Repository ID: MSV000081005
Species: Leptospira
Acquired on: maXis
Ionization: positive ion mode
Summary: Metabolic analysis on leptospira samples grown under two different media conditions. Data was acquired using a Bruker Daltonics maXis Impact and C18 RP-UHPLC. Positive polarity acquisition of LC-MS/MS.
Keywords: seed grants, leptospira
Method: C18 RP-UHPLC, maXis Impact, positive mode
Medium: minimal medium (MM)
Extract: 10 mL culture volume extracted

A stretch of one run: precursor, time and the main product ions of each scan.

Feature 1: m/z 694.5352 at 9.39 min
89.0626 (0.05); 111.0484 (0.05); 133.0915 (0.05); 309.2940 (0.05);
311.3067 (1.00); 312.3106 (0.31); 395.3328 (0.05); 677.4972 (0.03);
691.5022 (0.03); 692.4990 (0.03)

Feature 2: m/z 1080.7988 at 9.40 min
89.0631 (0.03); 133.0915 (0.07); 177.1191 (0.05); 265.2633 (0.03);
283.2738 (0.45); 284.2774 (0.08); 309.2907 (1.00); 310.2947 (0.20);
311.3007 (0.03); 1080.7980 (0.04)

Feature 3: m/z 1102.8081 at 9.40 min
89.0624 (0.03); 133.0906 (0.09); 177.1195 (0.04); 265.2612 (0.04);
283.2744 (0.44); 284.2771 (0.08); 309.2907 (1.00); 310.2944 (0.21);
311.3002 (0.04); 1102.8120 (0.04)

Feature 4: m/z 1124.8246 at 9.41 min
89.0631 (0.04); 133.0912 (0.08); 177.1191 (0.04); 283.2740 (0.44);
284.2773 (0.08); 309.2909 (1.00); 310.2938 (0.21); 311.3001 (0.04);
353.3169 (0.03); 1124.8226 (0.04)

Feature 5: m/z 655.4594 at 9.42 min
133.0924 (0.01); 283.2729 (0.02); 309.2922 (0.02); 310.2944 (0.02);
311.3084 (0.03); 312.3039 (0.02); 371.1830 (0.01); 519.2763 (0.02);
653.3546 (0.02); 655.4603 (1.00)

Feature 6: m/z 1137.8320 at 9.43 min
89.0627 (0.02); 133.0911 (0.06); 177.1191 (0.03); 265.2626 (0.04);
283.2742 (0.07); 309.2905 (1.00); 310.2935 (0.21); 311.2992 (0.03);
353.3181 (0.03); 1137.8312 (0.04)

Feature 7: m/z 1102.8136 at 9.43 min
89.0634 (0.03); 133.0917 (0.07); 177.1184 (0.03); 265.2628 (0.03);
283.2741 (0.43); 284.2776 (0.09); 309.2904 (1.00); 310.2943 (0.20);
311.3004 (0.04); 1102.8093 (0.04)

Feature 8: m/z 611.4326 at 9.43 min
87.0464 (0.01); 283.2764 (0.01); 284.2745 (0.01); 309.2918 (0.02);
311.3064 (0.02); 312.3087 (0.02); 327.1558 (0.02); 609.3206 (0.01);
609.3641 (0.02); 611.4333 (1.00)

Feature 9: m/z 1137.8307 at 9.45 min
89.0626 (0.02); 133.0908 (0.06); 177.1189 (0.04); 265.2639 (0.04);
283.2748 (0.06); 309.2902 (1.00); 310.2939 (0.21); 311.2984 (0.03);
353.3176 (0.03); 1137.8354 (0.04)

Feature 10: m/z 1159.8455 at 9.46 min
89.0628 (0.03); 133.0911 (0.06); 177.1194 (0.03); 265.2632 (0.03);
283.2732 (0.06); 309.2902 (1.00); 310.2935 (0.20); 311.2995 (0.03);
353.3180 (0.03); 1159.8474 (0.05)

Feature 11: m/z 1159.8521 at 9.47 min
89.0626 (0.03); 133.0913 (0.07); 177.1194 (0.02); 265.2624 (0.03);
283.2736 (0.05); 309.2905 (1.00); 310.2939 (0.22); 311.3000 (0.03);
353.3190 (0.03); 1159.8461 (0.04)

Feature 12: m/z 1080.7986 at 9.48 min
89.0626 (0.04); 133.0908 (0.08); 177.1194 (0.04); 265.2633 (0.04);
283.2742 (0.46); 284.2775 (0.10); 309.2905 (1.00); 310.2946 (0.24);
311.2998 (0.04); 1080.8026 (0.04)

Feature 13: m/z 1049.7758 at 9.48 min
133.0912 (0.06); 177.1201 (0.03); 265.2627 (0.04); 283.2740 (0.10);
309.2906 (1.00); 310.2943 (0.22); 311.2997 (0.04); 1047.7563 (0.04);
1048.2539 (0.05); 1049.7762 (0.03)

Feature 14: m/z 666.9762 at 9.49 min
87.0470 (1.00); 99.0842 (0.08); 117.0978 (0.12); 145.0922 (0.11);
175.1398 (0.09); 203.1377 (0.24); 261.1814 (0.08); 309.2930 (0.09);
359.2156 (0.07); 646.4443 (0.10)

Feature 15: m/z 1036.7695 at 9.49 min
89.0636 (0.03); 133.0916 (0.08); 177.1199 (0.04); 265.2628 (0.05);
283.2740 (0.45); 284.2765 (0.09); 309.2905 (1.00); 310.2936 (0.21);
311.3012 (0.04); 1036.7627 (0.03)

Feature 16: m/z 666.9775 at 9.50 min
87.0473 (1.00); 115.0813 (0.08); 117.0931 (0.23); 175.1405 (0.11);
200.1276 (0.06); 203.1378 (0.27); 261.1785 (0.07); 309.2954 (0.06);
646.4421 (0.07); 646.9505 (0.14)

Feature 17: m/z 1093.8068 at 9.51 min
133.0913 (0.05); 177.1198 (0.03); 265.2630 (0.04); 283.2744 (0.11);
309.2912 (1.00); 310.2945 (0.21); 311.3003 (0.03); 1091.7793 (0.03);
1092.2825 (0.03); 1093.8042 (0.03)

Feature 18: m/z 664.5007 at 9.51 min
87.0476 (1.00); 99.0827 (0.10); 117.0953 (0.19); 145.0930 (0.07);
175.1411 (0.14); 203.1365 (0.38); 233.1833 (0.11); 261.1781 (0.16);
341.2101 (0.10); 649.4388 (0.07)

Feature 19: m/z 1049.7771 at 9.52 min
133.0907 (0.06); 177.1191 (0.03); 265.2623 (0.05); 283.2747 (0.12);
309.2910 (1.00); 310.2944 (0.22); 311.2984 (0.03); 1047.7493 (0.04);
1048.2554 (0.05); 1049.7799 (0.03)

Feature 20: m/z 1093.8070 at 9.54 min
133.0914 (0.06); 177.1199 (0.03); 265.2628 (0.04); 283.2739 (0.10);
309.2908 (1.00); 310.2941 (0.20); 311.2991 (0.03); 1091.7848 (0.03);
1092.2848 (0.04); 1093.8064 (0.03)

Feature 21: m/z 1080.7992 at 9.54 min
89.0633 (0.04); 133.0910 (0.07); 177.1195 (0.04); 265.2623 (0.04);
283.2741 (0.45); 284.2773 (0.09); 309.2905 (1.00); 310.2943 (0.21);
311.2992 (0.04); 1080.7992 (0.05)

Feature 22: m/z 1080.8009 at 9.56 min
89.0632 (0.04); 133.0913 (0.07); 177.1196 (0.04); 265.2628 (0.03);
283.2742 (0.47); 284.2783 (0.09); 309.2907 (1.00); 310.2943 (0.22);
311.3006 (0.04); 1080.7979 (0.04)

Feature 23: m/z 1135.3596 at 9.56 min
89.0630 (0.03); 133.0910 (0.06); 177.1196 (0.03); 265.2634 (0.03);
283.2745 (0.08); 309.2910 (1.00); 310.2944 (0.20); 311.3006 (0.03);
353.3185 (0.03)

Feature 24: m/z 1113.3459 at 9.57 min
133.0911 (0.06); 177.1197 (0.03); 265.2636 (0.03); 283.2744 (0.11);
309.2910 (1.00); 310.2947 (0.20); 311.2999 (0.04); 353.3165 (0.02)

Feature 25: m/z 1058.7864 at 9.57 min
89.0624 (0.03); 133.0909 (0.07); 177.1192 (0.04); 265.2628 (0.05);
283.2745 (0.47); 284.2781 (0.09); 309.2907 (1.00); 310.2943 (0.22);
311.3022 (0.03); 1058.7837 (0.04)

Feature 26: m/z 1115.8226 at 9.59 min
133.0917 (0.05); 177.1200 (0.03); 265.2640 (0.04); 283.2747 (0.08);
309.2915 (1.00); 310.2950 (0.21); 311.2992 (0.03); 353.3187 (0.03);
1114.3020 (0.02); 1115.8221 (0.04)

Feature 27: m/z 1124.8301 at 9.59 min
89.0629 (0.04); 133.0917 (0.09); 177.1199 (0.04); 265.2631 (0.03);
283.2749 (0.44); 284.2786 (0.08); 309.2911 (1.00); 310.2944 (0.21);
311.3016 (0.04); 1124.8296 (0.05)

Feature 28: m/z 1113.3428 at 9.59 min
133.0916 (0.05); 177.1200 (0.03); 265.2636 (0.03); 283.2748 (0.10);
284.2783 (0.02); 309.2915 (1.00); 310.2950 (0.21); 311.3016 (0.04);
353.3196 (0.03)

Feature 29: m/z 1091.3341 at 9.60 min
89.0631 (0.02); 133.0917 (0.05); 177.1197 (0.02); 265.2638 (0.04);
283.2749 (0.14); 284.2792 (0.03); 309.2913 (1.00); 310.2948 (0.22);
311.3004 (0.03); 353.3188 (0.02)

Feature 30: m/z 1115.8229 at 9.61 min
89.0634 (0.03); 133.0915 (0.06); 177.1198 (0.03); 265.2634 (0.04);
283.2748 (0.08); 309.2911 (1.00); 310.2943 (0.21); 311.3008 (0.03);
353.3185 (0.03); 1115.8232 (0.04)

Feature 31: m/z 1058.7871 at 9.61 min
89.0631 (0.03); 133.0917 (0.07); 177.1194 (0.03); 265.2630 (0.04);
283.2746 (0.41); 284.2786 (0.08); 309.2913 (1.00); 310.2939 (0.19);
311.3016 (0.03); 1058.7874 (0.04)

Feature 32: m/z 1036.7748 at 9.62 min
89.0637 (0.03); 133.0914 (0.08); 177.1203 (0.04); 265.2646 (0.03);
283.2751 (0.50); 284.2780 (0.10); 309.2912 (1.00); 310.2947 (0.19);
311.3003 (0.03); 1036.7723 (0.03)

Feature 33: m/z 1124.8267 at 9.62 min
89.0639 (0.03); 133.0910 (0.07); 177.1187 (0.04); 283.2748 (0.46);
284.2780 (0.09); 309.2913 (1.00); 310.2944 (0.21); 311.3012 (0.04);
353.3187 (0.03); 1124.8274 (0.05)

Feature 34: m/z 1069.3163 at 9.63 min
133.0913 (0.05); 177.1200 (0.03); 265.2639 (0.04); 283.2739 (0.15);
284.2781 (0.03); 309.2912 (1.00); 310.2951 (0.23); 311.3004 (0.03);
353.3181 (0.02)

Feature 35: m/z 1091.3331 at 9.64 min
89.0633 (0.03); 133.0916 (0.05); 177.1199 (0.03); 265.2635 (0.04);
283.2755 (0.14); 284.2787 (0.03); 309.2917 (1.00); 310.2953 (0.20);
311.3004 (0.04); 353.3196 (0.02)

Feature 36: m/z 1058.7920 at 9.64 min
89.0637 (0.03); 133.0914 (0.08); 177.1197 (0.03); 265.2648 (0.04);
283.2751 (0.47); 284.2785 (0.08); 309.2917 (1.00); 310.2953 (0.21);
311.3025 (0.04); 1058.7908 (0.04)

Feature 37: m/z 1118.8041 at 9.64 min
133.0919 (0.05); 265.2635 (0.03); 283.2754 (0.16); 309.2917 (1.00);
310.2952 (0.22); 311.3004 (0.03); 1115.3175 (0.05); 1115.8231 (0.06);
1116.3229 (0.04); 1118.8047 (0.15)

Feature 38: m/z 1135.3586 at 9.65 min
133.0913 (0.05); 177.1192 (0.03); 265.2646 (0.03); 283.2749 (0.07);
309.2919 (1.00); 310.2949 (0.21); 311.3014 (0.03); 353.3195 (0.02)

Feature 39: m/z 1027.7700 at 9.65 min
133.0918 (0.06); 265.2643 (0.06); 283.2758 (0.15); 284.2784 (0.04);
307.2755 (0.04); 309.2919 (1.00); 310.2955 (0.23); 311.3004 (0.04);
1025.7430 (0.05); 1026.2438 (0.06)

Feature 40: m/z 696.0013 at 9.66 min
87.0481 (1.00); 88.0516 (0.11); 115.0798 (0.08); 117.0964 (0.17);
145.0913 (0.10); 175.1413 (0.09); 203.1358 (0.18); 261.1823 (0.09);
309.2899 (0.15); 675.4767 (0.11)

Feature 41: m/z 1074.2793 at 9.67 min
133.0917 (0.05); 265.2646 (0.04); 283.2759 (0.15); 309.2925 (1.00);
310.2960 (0.22); 311.3019 (0.04); 1071.2910 (0.05); 1071.7980 (0.05);
1072.2988 (0.04); 1074.2777 (0.19)

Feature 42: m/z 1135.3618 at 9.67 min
89.0632 (0.02); 133.0918 (0.06); 177.1198 (0.03); 265.2646 (0.03);
283.2758 (0.08); 309.2925 (1.00); 310.2963 (0.20); 311.3022 (0.03);
353.3208 (0.03)

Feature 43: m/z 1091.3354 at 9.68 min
89.0635 (0.02); 133.0918 (0.06); 177.1205 (0.03); 265.2650 (0.04);
283.2755 (0.14); 284.2785 (0.03); 309.2925 (1.00); 310.2961 (0.21);
311.3016 (0.03)

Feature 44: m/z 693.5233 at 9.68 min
87.0477 (1.00); 117.0961 (0.16); 145.0906 (0.09); 157.1287 (0.10);
175.1406 (0.11); 203.1377 (0.19); 233.1864 (0.09); 309.2926 (0.19);
399.2520 (0.07); 691.4891 (0.17)

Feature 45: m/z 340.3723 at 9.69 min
71.0520 (0.02); 88.0795 (0.14); 340.3724 (1.00)

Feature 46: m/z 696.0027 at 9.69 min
87.0480 (1.00); 117.0966 (0.30); 145.0942 (0.15); 175.1403 (0.26);
203.1366 (0.28); 233.1868 (0.14); 261.1819 (0.14); 309.2943 (0.23);
319.2248 (0.15); 693.6358 (0.15)

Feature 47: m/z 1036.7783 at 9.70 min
89.0634 (0.03); 133.0919 (0.08); 177.1206 (0.03); 265.2649 (0.04);
283.2762 (0.48); 284.2794 (0.08); 309.2925 (1.00); 310.2959 (0.22);
311.3022 (0.04); 1036.7750 (0.05)

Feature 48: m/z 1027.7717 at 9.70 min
133.0919 (0.06); 265.2646 (0.05); 283.2758 (0.15); 284.2798 (0.03);
307.2769 (0.03); 309.2924 (1.00); 310.2964 (0.23); 311.3021 (0.03);
1025.7478 (0.04); 1026.2469 (0.06)

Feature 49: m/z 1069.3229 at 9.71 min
133.0921 (0.05); 177.1202 (0.03); 265.2639 (0.05); 283.2759 (0.16);
284.2796 (0.03); 309.2925 (1.00); 310.2958 (0.21); 311.3020 (0.04);
353.3204 (0.02)

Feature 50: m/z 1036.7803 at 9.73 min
89.0631 (0.03); 133.0920 (0.08); 177.1205 (0.03); 265.2652 (0.05);
283.2768 (0.47); 284.2795 (0.10); 309.2929 (1.00); 310.2965 (0.21);
311.3035 (0.04); 1036.7722 (0.03)

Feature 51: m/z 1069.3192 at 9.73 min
133.0927 (0.05); 177.1196 (0.02); 265.2659 (0.04); 283.2760 (0.16);
284.2804 (0.03); 309.2932 (1.00); 310.2964 (0.22); 311.3020 (0.03);
353.3217 (0.03)

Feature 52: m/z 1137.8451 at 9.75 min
89.0638 (0.02); 133.0924 (0.05); 177.1212 (0.02); 265.2663 (0.04);
283.2765 (0.07); 309.2935 (1.00); 310.2966 (0.21); 311.3028 (0.03);
353.3210 (0.03); 1137.8446 (0.04)

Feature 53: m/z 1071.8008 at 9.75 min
133.0923 (0.05); 177.1212 (0.03); 265.2649 (0.04); 283.2766 (0.10);
309.2935 (1.00); 310.2968 (0.20); 311.3018 (0.03); 1069.7845 (0.03);
1070.2822 (0.04); 1071.7988 (0.03)

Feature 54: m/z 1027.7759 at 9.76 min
133.0927 (0.06); 265.2655 (0.05); 283.2769 (0.16); 284.2800 (0.04);
309.2935 (1.00); 310.2968 (0.22); 311.3019 (0.04); 1025.7506 (0.05);
1026.2531 (0.06); 1027.7655 (0.03)

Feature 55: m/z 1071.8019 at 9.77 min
133.0925 (0.06); 177.1207 (0.03); 265.2650 (0.04); 283.2766 (0.11);
309.2934 (1.00); 310.2968 (0.21); 311.3015 (0.03); 1069.7808 (0.03);
1070.2821 (0.03); 1071.7994 (0.04)

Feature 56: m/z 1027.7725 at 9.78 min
133.0929 (0.05); 177.1213 (0.03); 265.2661 (0.04); 283.2765 (0.15);
284.2806 (0.03); 307.2771 (0.03); 309.2933 (1.00); 310.2968 (0.20);
1025.7499 (0.04); 1026.2502 (0.05)

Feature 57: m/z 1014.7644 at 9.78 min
133.0925 (0.07); 177.1203 (0.03); 265.2668 (0.06); 283.2767 (0.45);
284.2801 (0.08); 307.2764 (0.03); 309.2935 (1.00); 310.2969 (0.21);
311.3034 (0.04); 1014.7610 (0.04)

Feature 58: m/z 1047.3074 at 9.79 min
89.0636 (0.02); 133.0923 (0.05); 177.1209 (0.03); 265.2648 (0.05);
283.2772 (0.17); 284.2797 (0.04); 309.2934 (1.00); 310.2969 (0.21);
311.3014 (0.03); 353.3208 (0.02)

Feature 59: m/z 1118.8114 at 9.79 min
133.0923 (0.05); 265.2650 (0.04); 283.2766 (0.15); 309.2935 (1.00);
310.2972 (0.24); 311.3024 (0.04); 1115.3248 (0.06); 1115.8290 (0.07);
1116.3308 (0.05); 1118.8121 (0.15)

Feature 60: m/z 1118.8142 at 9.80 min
133.0925 (0.05); 265.2652 (0.03); 283.2767 (0.17); 309.2936 (1.00);
310.2971 (0.23); 311.3021 (0.03); 1115.3281 (0.05); 1115.8311 (0.06);
1116.3317 (0.05); 1118.8123 (0.14)

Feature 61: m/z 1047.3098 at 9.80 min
133.0924 (0.05); 177.1207 (0.02); 265.2656 (0.05); 283.2765 (0.16);
284.2792 (0.03); 307.2777 (0.03); 309.2938 (1.00); 310.2966 (0.21);
311.2996 (0.03); 353.3216 (0.02)

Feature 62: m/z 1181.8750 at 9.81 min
89.0640 (0.03); 133.0923 (0.06); 177.1211 (0.03); 265.2648 (0.03);
283.2769 (0.07); 309.2937 (1.00); 310.2969 (0.22); 311.3034 (0.04);
353.3212 (0.03); 1181.8707 (0.04)

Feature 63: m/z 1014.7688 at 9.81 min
133.0924 (0.06); 177.1215 (0.04); 265.2654 (0.05); 283.2769 (0.50);
284.2800 (0.08); 307.2791 (0.04); 309.2938 (1.00); 310.2977 (0.19);
311.3030 (0.05); 1014.7621 (0.04)

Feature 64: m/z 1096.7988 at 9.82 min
133.0923 (0.05); 265.2655 (0.04); 283.2774 (0.19); 309.2933 (1.00);
310.2972 (0.24); 311.3022 (0.04); 1093.3127 (0.05); 1093.8152 (0.07);
1094.3185 (0.04); 1096.7969 (0.14)

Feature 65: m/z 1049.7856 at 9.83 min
133.0925 (0.05); 265.2652 (0.04); 283.2768 (0.12); 284.2809 (0.02);
309.2938 (1.00); 310.2969 (0.23); 311.3027 (0.03); 1047.7660 (0.03);
1048.2657 (0.04); 1049.7844 (0.03)

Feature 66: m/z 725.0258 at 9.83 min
87.0480 (1.00); 117.0969 (0.21); 145.0941 (0.13); 175.1409 (0.14);
203.1376 (0.39); 233.1861 (0.13); 261.1811 (0.16); 309.2939 (0.34);
341.2054 (0.08); 705.0051 (0.08)

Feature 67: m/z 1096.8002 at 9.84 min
133.0922 (0.05); 265.2651 (0.04); 283.2770 (0.17); 309.2938 (1.00);
310.2970 (0.22); 311.3017 (0.03); 1093.3118 (0.05); 1093.8142 (0.06);
1094.3174 (0.04); 1096.7975 (0.14)

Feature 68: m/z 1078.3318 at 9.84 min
133.0932 (0.06); 283.2771 (0.50); 284.2799 (0.08); 309.2936 (1.00);
310.2968 (0.22); 311.3033 (0.04); 1074.2812 (0.21); 1074.7845 (0.26);
1075.2842 (0.12); 1075.7896 (0.05)

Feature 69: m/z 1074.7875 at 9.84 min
133.0923 (0.05); 265.2655 (0.05); 283.2770 (0.19); 309.2938 (1.00);
310.2970 (0.21); 311.3027 (0.03); 1071.2972 (0.05); 1071.8031 (0.06);
1072.3025 (0.04); 1074.7837 (0.14)

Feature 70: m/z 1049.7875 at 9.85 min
133.0919 (0.05); 265.2644 (0.04); 283.2766 (0.12); 309.2933 (1.00);
310.2969 (0.22); 311.3017 (0.04); 353.3222 (0.02); 1047.7656 (0.03);
1048.2671 (0.03); 1049.7848 (0.03)

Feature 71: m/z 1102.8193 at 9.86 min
89.0637 (0.03); 133.0922 (0.08); 177.1204 (0.04); 265.2647 (0.03);
283.2763 (0.46); 284.2796 (0.09); 309.2930 (1.00); 310.2969 (0.22);
311.3033 (0.03); 1102.8201 (0.05)

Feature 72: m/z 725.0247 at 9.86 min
87.0486 (1.00); 117.0962 (0.09); 145.0934 (0.12); 175.1413 (0.10);
200.1317 (0.06); 203.1387 (0.20); 233.1830 (0.11); 261.1819 (0.12);
309.2920 (0.30); 417.2622 (0.06)

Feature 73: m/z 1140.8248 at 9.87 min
133.0925 (0.05); 283.2763 (0.12); 309.2931 (1.00); 310.2965 (0.23);
311.3009 (0.03); 1137.3395 (0.06); 1137.8422 (0.08); 1138.3448 (0.06);
1138.8469 (0.04); 1140.8232 (0.17)

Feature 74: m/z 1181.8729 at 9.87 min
89.0632 (0.03); 133.0917 (0.07); 177.1204 (0.03); 265.2651 (0.02);
283.2763 (0.07); 309.2929 (1.00); 310.2966 (0.22); 311.3030 (0.04);
353.3208 (0.04); 1181.8677 (0.04)

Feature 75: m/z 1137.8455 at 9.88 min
89.0638 (0.03); 133.0925 (0.05); 177.1208 (0.03); 265.2655 (0.04);
283.2771 (0.06); 309.2936 (1.00); 310.2973 (0.21); 311.3032 (0.04);
353.3219 (0.02); 1137.8436 (0.04)

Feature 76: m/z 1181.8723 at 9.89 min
89.0637 (0.03); 133.0925 (0.07); 177.1211 (0.03); 265.2650 (0.02);
283.2771 (0.07); 309.2939 (1.00); 310.2970 (0.21); 311.3034 (0.04);
353.3210 (0.03); 1181.8748 (0.04)

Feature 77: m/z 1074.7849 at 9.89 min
133.0925 (0.04); 265.2656 (0.05); 283.2768 (0.20); 284.2801 (0.04);
309.2935 (1.00); 310.2971 (0.24); 1071.2972 (0.05); 1071.8008 (0.06);
1072.3057 (0.04); 1074.7822 (0.14)

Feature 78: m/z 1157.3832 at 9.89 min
89.0642 (0.02); 133.0924 (0.06); 177.1206 (0.03); 265.2649 (0.03);
283.2770 (0.07); 309.2934 (1.00); 310.2970 (0.20); 311.3037 (0.03);
353.3219 (0.03)

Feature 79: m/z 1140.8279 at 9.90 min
133.0923 (0.05); 265.2660 (0.04); 283.2769 (0.12); 309.2936 (1.00);
310.2973 (0.22); 311.3018 (0.04); 1137.3424 (0.06); 1137.8464 (0.08);
1138.3469 (0.06); 1140.8254 (0.18)

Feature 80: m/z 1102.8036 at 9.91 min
89.0619 (0.03); 133.0899 (0.07); 177.1176 (0.03); 265.2610 (0.04);
283.2712 (0.46); 284.2746 (0.09); 309.2877 (1.00); 310.2909 (0.22);
311.2974 (0.03); 1102.8016 (0.05)

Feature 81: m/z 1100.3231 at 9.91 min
133.0898 (0.07); 265.2605 (0.04); 283.2717 (0.46); 284.2750 (0.10);
309.2880 (1.00); 310.2914 (0.21); 1096.2758 (0.23); 1096.7776 (0.28);
1097.2769 (0.14); 1097.7759 (0.05)

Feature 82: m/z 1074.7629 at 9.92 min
133.0896 (0.05); 265.2606 (0.05); 283.2712 (0.20); 284.2749 (0.03);
309.2878 (1.00); 310.2913 (0.23); 1071.2761 (0.05); 1071.7804 (0.06);
1072.2827 (0.04); 1074.7627 (0.15)

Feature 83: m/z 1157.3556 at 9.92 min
89.0620 (0.03); 133.0899 (0.06); 177.1169 (0.03); 265.2598 (0.04);
283.2719 (0.07); 309.2878 (1.00); 310.2911 (0.21); 311.2968 (0.03);
353.3150 (0.03)

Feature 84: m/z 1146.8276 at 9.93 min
89.0624 (0.04); 133.0898 (0.08); 177.1171 (0.04); 283.2715 (0.43);
284.2751 (0.08); 309.2878 (1.00); 310.2905 (0.21); 311.2974 (0.04);
1118.2900 (0.04); 1146.8248 (0.05)

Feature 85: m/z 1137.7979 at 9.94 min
89.0601 (0.03); 133.0869 (0.05); 177.1139 (0.03); 265.2546 (0.03);
283.2655 (0.06); 309.2808 (1.00); 310.2840 (0.21); 311.2897 (0.03);
353.3071 (0.03); 1137.7983 (0.05)

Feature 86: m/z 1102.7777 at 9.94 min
89.0606 (0.02); 133.0870 (0.07); 177.1141 (0.03); 265.2540 (0.03);
283.2653 (0.45); 284.2691 (0.08); 309.2808 (1.00); 310.2849 (0.21);
311.2906 (0.03); 1102.7800 (0.05)

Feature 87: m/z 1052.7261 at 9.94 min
133.0866 (0.05); 265.2551 (0.06); 283.2653 (0.21); 309.2808 (1.00);
310.2845 (0.24); 311.2882 (0.04); 1049.2385 (0.05); 1049.7450 (0.04);
1050.2465 (0.04); 1052.7267 (0.14)

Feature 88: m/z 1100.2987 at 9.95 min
133.0872 (0.07); 265.2545 (0.04); 283.2650 (0.46); 284.2690 (0.10);
309.2807 (1.00); 310.2843 (0.20); 1096.2516 (0.22); 1096.7524 (0.29);
1097.2543 (0.13); 1097.7565 (0.05)

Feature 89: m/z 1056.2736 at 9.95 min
133.0870 (0.07); 265.2545 (0.04); 283.2649 (0.48); 284.2691 (0.09);
309.2808 (1.00); 310.2840 (0.21); 1052.2252 (0.20); 1052.7258 (0.25);
1053.2280 (0.12); 1053.7266 (0.05)

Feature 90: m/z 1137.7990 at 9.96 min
89.0602 (0.02); 133.0870 (0.05); 177.1132 (0.03); 265.2547 (0.03);
283.2652 (0.06); 309.2810 (1.00); 310.2848 (0.21); 311.2902 (0.04);
353.3079 (0.03); 1137.7982 (0.05)

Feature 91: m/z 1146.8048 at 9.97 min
133.0867 (0.08); 177.1133 (0.04); 283.2655 (0.43); 284.2687 (0.08);
309.2808 (1.00); 310.2845 (0.22); 311.2907 (0.04); 1117.7622 (0.03);
1118.2632 (0.03); 1146.8035 (0.05)

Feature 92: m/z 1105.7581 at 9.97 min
133.0868 (0.05); 265.2545 (0.03); 283.2654 (0.39); 284.2692 (0.08);
309.2809 (1.00); 310.2839 (0.21); 1102.2778 (0.05); 1102.7772 (0.07);
1103.2765 (0.05); 1105.7570 (0.18)

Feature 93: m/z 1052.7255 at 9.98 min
133.0866 (0.04); 265.2545 (0.05); 283.2654 (0.20); 284.2693 (0.03);
309.2809 (1.00); 310.2845 (0.21); 1049.2401 (0.05); 1049.7432 (0.05);
1050.2427 (0.04); 1052.7253 (0.13)

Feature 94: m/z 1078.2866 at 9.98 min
133.0870 (0.06); 265.2545 (0.04); 283.2652 (0.49); 284.2688 (0.10);
309.2807 (1.00); 310.2841 (0.22); 1074.2384 (0.22); 1074.7407 (0.28);
1075.2404 (0.15); 1075.7428 (0.05)

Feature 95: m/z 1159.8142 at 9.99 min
89.0602 (0.03); 133.0871 (0.06); 177.1144 (0.03); 265.2555 (0.03);
283.2653 (0.06); 309.2809 (1.00); 310.2842 (0.20); 311.2891 (0.04);
353.3069 (0.03); 1159.8132 (0.05)

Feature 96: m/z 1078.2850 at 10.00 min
133.0865 (0.07); 265.2556 (0.04); 283.2653 (0.49); 284.2692 (0.09);
309.2811 (1.00); 310.2840 (0.21); 1074.2377 (0.24); 1074.7390 (0.27);
1075.2415 (0.13); 1075.7432 (0.06)

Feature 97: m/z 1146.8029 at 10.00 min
133.0872 (0.08); 177.1139 (0.04); 283.2653 (0.41); 284.2696 (0.07);
309.2813 (1.00); 310.2844 (0.20); 311.2900 (0.04); 1117.7639 (0.03);
1118.2690 (0.04); 1146.8035 (0.05)

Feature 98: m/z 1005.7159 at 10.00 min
133.0872 (0.05); 265.2553 (0.05); 283.2652 (0.21); 284.2699 (0.05);
307.2662 (0.05); 309.2809 (1.00); 310.2843 (0.22); 311.2907 (0.04);
1003.6955 (0.07); 1004.1954 (0.08)

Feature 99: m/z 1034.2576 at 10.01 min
133.0874 (0.06); 177.1143 (0.04); 265.2559 (0.04); 283.2656 (0.49);
284.2687 (0.09); 309.2810 (1.00); 310.2847 (0.24); 1030.2124 (0.14);
1030.7146 (0.16); 1031.2157 (0.08)

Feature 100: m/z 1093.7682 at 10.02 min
89.0600 (0.03); 133.0869 (0.05); 265.2547 (0.04); 283.2648 (0.10);
309.2805 (1.00); 310.2839 (0.21); 311.2902 (0.04); 1091.7485 (0.03);
1092.2477 (0.03); 1093.7699 (0.04)
